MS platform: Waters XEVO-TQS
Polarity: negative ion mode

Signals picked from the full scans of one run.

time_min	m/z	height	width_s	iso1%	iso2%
3.36	233.130	1.0e6	12	-	-
3.36	255.029	9.4e5	35	-	-
3.36	339.165	8.8e5	18	-	-
3.36	283.523	8.5e5	20	-	-
3.36	217.569	7.3e5	16	-	-
3.40	135.667	2.0e6	49	-	-
3.40	194.517	1.7e6	94	-	-
3.40	173.257	1.4e6	43	-	-
3.43	194.645	2.5e6	14	-	-
3.43	195.285	1.4e6	65	-	-
3.43	283.267	1.2e6	27	-	-
3.43	219.298	1.0e6	18	-	-
3.43	233.258	9.6e5	39	-	-
3.43	215.969	9.1e5	12	-	-
3.47	310.800	1.2e6	24	-	-
3.47	339.101	8.9e5	22	-	-
3.50	228.391	1.1e6	33	-	-
3.50	148.090	1.0e6	22	-	-
3.50	218.786	8.9e5	14	-	-
3.50	282.947	7.5e5	35	-	-
3.53	172.745	1.7e6	31	-	-
3.53	689.500	6.9e5	20	-	-
3.57	310.992	1.9e6	33	-	-
3.57	296.841	1.5e6	35	-	-
3.60	173.065	1.9e6	39	-	-
3.60	136.307	9.2e5	22	-	-
3.60	116.583	8.0e5	16	-	-
3.64	95.129	2.0e6	20	-	-
3.64	283.011	1.4e6	18	-	-
3.64	219.234	1.4e6	33	-	-
3.64	255.093	1.2e6	57	-	-
3.64	163.139	1.0e6	29	-	-
3.64	338.909	9.4e5	14	-	-
3.64	96.922	8.4e5	16	-	-
3.64	514.403	7.8e5	14	-	-
3.67	232.938	2.3e6	12	-	-
3.67	195.221	1.3e6	22	-	-
3.67	135.474	1.1e6	16	-	-
3.67	126.829	9.8e5	27	-	-
3.70	325.207	2.4e6	51	-	-
3.70	172.488	9.2e5	16	-	-
3.70	117.095	8.7e5	18	-	-
3.74	147.194	3.7e6	47	-	-
3.74	60.930	1.5e6	49	-	-
3.77	95.193	2.3e6	41	-	-
3.77	147.770	1.2e6	22	-	-
3.77	194.389	1.2e6	24	-	-
3.77	255.413	7.2e5	14	-	-
3.81	116.711	1.8e6	10	-	-
3.81	136.179	1.7e6	45	-	-
3.81	194.453	1.4e6	37	-	-
3.81	254.965	1.0e6	14	-	-
3.84	168.454	2.2e6	20	-	-
3.84	297.290	1.7e6	14	-	-
3.84	255.157	1.4e6	39	-	-
3.84	117.031	1.3e6	12	-	-
3.84	212.703	9.6e5	18	-	-
3.84	233.066	8.9e5	24	-	-
3.87	97.050	1.2e6	22	-	-
3.87	136.243	1.1e6	10	-	-
3.87	297.098	8.5e5	16	-	-
3.91	255.349	2.6e6	8	-	-
3.91	135.987	1.6e6	59	-	-
3.94	61.122	2.1e6	22	-	-
3.94	94.553	1.3e6	53	-	-
3.94	227.431	1.2e6	41	-	-
3.94	191.123	1.2e6	20	-	-
3.98	95.257	2.0e6	51	-	-
3.98	218.978	1.5e6	47	-	-
3.98	127.149	1.3e6	35	-	-
3.98	218.850	1.1e6	27	-	-
4.01	297.034	2.4e6	12	-	-
4.01	311.056	1.4e6	88	-	-
4.01	297.162	1.2e6	16	-	-
4.01	61.186	1.1e6	35	-	-
4.01	190.611	9.5e5	31	-	-
4.04	195.157	1.8e6	57	-	-
4.04	310.864	1.7e6	18	-	-
4.08	123.755	8.2e5	16	-	-
4.11	283.011	1.3e6	22	-	-
4.11	60.994	9.8e5	49	-	-
4.15	135.795	3.0e6	10	-	-
4.15	325.335	2.1e6	29	-	-
4.15	172.680	1.6e6	59	-	-
4.18	95.129	2.3e6	55	-	-
4.18	94.937	2.3e6	59	-	-
4.18	60.866	1.9e6	29	-	-
4.18	135.667	1.6e6	16	-	-
4.21	126.829	1.7e6	14	-	-
4.25	194.837	1.9e6	27	-	-
4.25	194.709	1.8e6	33	-	-
4.25	61.251	1.6e6	18	-	-
4.28	311.376	1.3e6	14	-	-
4.28	190.931	9.8e5	16	-	-
4.28	283.395	7.6e5	18	-	-
4.32	340.894	1.3e6	18	-	-
4.35	228.135	2.8e6	29	-	-
4.35	172.937	1.4e6	22	-	-
4.35	195.221	1.4e6	12	-	-
4.35	148.090	1.3e6	20	-	-
